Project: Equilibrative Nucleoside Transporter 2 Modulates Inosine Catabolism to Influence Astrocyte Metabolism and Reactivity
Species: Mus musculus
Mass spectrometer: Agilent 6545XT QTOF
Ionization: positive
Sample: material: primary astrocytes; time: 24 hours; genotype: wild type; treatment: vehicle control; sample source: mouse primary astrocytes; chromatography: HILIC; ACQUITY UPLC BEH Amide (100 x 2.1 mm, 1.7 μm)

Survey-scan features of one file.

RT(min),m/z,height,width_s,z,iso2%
15.23,73.084,4.3e2,58,-,-
15.23,70.065,3.3e2,7,-,-
15.23,149.023,3.2e2,5,-,-
15.23,421.327,3.2e2,12,-,-
15.23,183.101,2.7e2,4,-,-
15.24,125.025,4.1e2,87,-,-
15.25,99.977,4.3e2,10,-,-
15.26,174.160,4.5e2,51,-,-
15.26,115.076,3.5e2,5,-,-
15.27,122.096,3.0e2,2,-,-
15.28,399.346,3.5e2,5,-,-
15.31,153.138,4.5e2,21,-,-
15.32,234.917,3.8e2,25,-,-
15.33,288.288,3.6e2,36,-,-
15.33,184.180,2.5e2,4,-,-
15.33,124.076,3.8e2,3,-,-
15.33,399.346,2.5e2,2,-,-
15.34,117.110,3.5e2,21,-,-
15.34,139.075,3.2e2,7,-,-
15.35,75.091,4.2e2,25,-,-
15.35,146.925,2.7e2,6,-,-
15.36,122.096,2.6e2,4,-,-
15.37,421.327,2.8e2,6,-,-
15.38,153.091,3.1e2,7,-,-
15.38,391.283,2.6e2,3,-,-
15.38,102.968,3.5e2,6,-,-
15.39,124.086,3.7e2,18,-,-
15.41,99.972,4.1e2,8,-,-
15.41,104.071,3.1e2,9,-,-
15.41,81.913,2.6e2,7,-,-
15.42,152.070,4.5e2,18,-,-
15.42,222.112,3.7e2,25,-,-
15.43,162.898,4.3e2,42,-,-
15.43,143.117,2.9e2,4,-,-
15.46,125.071,4.0e2,26,-,-
15.48,127.074,2.6e2,5,-,-
15.48,399.346,3.0e2,8,-,-
15.49,225.130,2.9e2,3,-,-
15.53,77.038,3.7e2,10,-,-
15.53,126.021,3.3e2,6,-,-
